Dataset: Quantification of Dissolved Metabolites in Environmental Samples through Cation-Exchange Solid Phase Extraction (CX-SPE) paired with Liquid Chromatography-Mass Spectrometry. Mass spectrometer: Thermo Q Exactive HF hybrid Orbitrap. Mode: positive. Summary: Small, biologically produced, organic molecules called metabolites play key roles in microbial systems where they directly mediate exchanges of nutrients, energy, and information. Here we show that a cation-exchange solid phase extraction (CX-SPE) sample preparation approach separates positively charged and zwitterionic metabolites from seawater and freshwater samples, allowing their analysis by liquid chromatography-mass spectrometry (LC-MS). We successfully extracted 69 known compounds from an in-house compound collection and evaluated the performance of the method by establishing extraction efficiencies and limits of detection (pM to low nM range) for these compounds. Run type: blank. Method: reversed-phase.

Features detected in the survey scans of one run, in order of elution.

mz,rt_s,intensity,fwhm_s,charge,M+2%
496.892,40,3.5e5,1,-,-
277.098,40,3.4e5,4,-,-
488.873,40,3.2e5,1,-,-
198.957,40,3.1e5,2,-,-
278.893,40,2.8e5,1,-,-
140.068,40,2.6e5,2,-,-
368.883,40,2.4e5,1,-,-
354.895,40,2.3e5,1,-,-
152.947,40,2.3e5,2,-,-
304.895,40,2.2e5,1,-,-
284.901,40,2.2e5,2,-,-
185.115,40,2.1e5,3,-,-
368.872,40,2.0e5,1,-,-
120.003,40,2.0e5,1,-,-
511.111,40,1.9e5,2,-,-
274.919,40,1.9e5,1,-,-
234.894,40,1.7e5,1,-,-
444.878,40,1.6e5,1,-,-
211.960,40,1.4e5,3,-,-
106.951,40,1.3e5,2,-,-
248.882,40,1.2e5,2,-,-
244.924,40,1.1e5,1,-,-
436.871,40,1.1e5,1,-,-
170.962,40,1.1e5,3,-,-
254.900,40,1.1e5,2,-,-
185.961,40,1.0e5,3,-,-
194.931,40,1.0e5,1,-,-
322.887,40,1.0e5,2,-,-
200.953,40,9.6e4,3,-,-
300.883,40,9.3e4,2,-,-
238.067,40,8.3e4,3,-,-
185.042,40,4.8e5,4,-,-
174.938,40,2.4e5,1,-,-
437.876,40,2.4e5,2,-,-
212.981,40,1.7e5,3,-,-
304.059,40,1.2e5,2,-,-
126.895,40,1.2e5,2,-,-
274.960,40,1.1e5,2,-,-
383.863,41,1.8e5,1,-,-
124.898,41,1.1e5,2,-,-
324.942,41,1.1e5,3,-,-
196.961,41,9.2e4,3,-,-
342.883,41,5.3e5,2,-,-
427.861,41,5.3e5,1,-,-
353.920,41,4.4e5,1,-,-
512.839,41,4.3e5,2,-,-
223.960,41,4.2e5,2,-,-
268.943,41,4.0e5,2,-,-
152.029,41,3.8e5,3,-,-
257.906,41,3.7e5,2,-,-
438.898,41,3.5e5,2,-,-
597.816,41,3.4e5,1,-,-
751.798,41,3.2e5,1,-,-
258.989,41,2.7e5,2,-,-
163.133,41,2.4e5,18,-,-
376.888,41,2.2e5,3,-,-
240.948,41,2.2e5,2,-,-
155.970,41,2.1e5,3,-,-
198.965,41,1.9e5,3,-,-
312.903,41,1.9e5,2,-,-
291.909,41,1.9e5,2,-,-
523.876,41,1.6e5,1,-,-
424.870,41,1.5e5,2,-,-
328.905,41,1.5e5,2,-,-
509.848,41,1.4e5,2,-,-
227.916,41,1.3e5,2,-,-
227.926,41,1.3e5,2,-,-
461.864,41,1.3e5,2,-,-
419.863,41,1.2e5,2,-,-
205.068,41,1.1e5,3,-,-
284.917,41,9.1e4,1,-,-
504.831,41,4.7e5,2,-,-
180.894,41,4.6e5,5,-,-
148.993,41,4.6e5,2,-,-
666.820,41,3.9e5,1,-,-
265.872,41,3.4e5,2,-,-
364.904,41,3.4e5,2,-,-
279.926,41,3.3e5,2,-,-
435.828,41,3.0e5,2,-,-
589.808,41,2.9e5,2,-,-
802.034,41,2.8e5,2,-,-
343.966,41,2.7e5,2,-,-
156.077,41,2.4e5,2,-,-
325.925,41,2.4e5,2,-,-
520.805,41,2.4e5,2,-,-
363.897,41,2.3e5,1,-,-
465.849,41,2.3e5,1,-,-
233.971,41,2.2e5,2,-,-
449.882,41,2.2e5,2,-,-
237.075,41,2.1e5,4,-,-
308.938,41,2.1e5,2,-,-
136.062,41,2.1e5,4,-,-
278.919,41,1.9e5,1,-,-
674.786,41,1.8e5,2,-,-
682.794,41,1.8e5,2,-,-
203.053,41,1.8e5,2,-,-
379.150,41,1.7e5,3,-,-
887.011,41,1.7e5,2,-,-
346.925,41,1.7e5,2,-,-
410.903,41,1.6e5,2,-,-
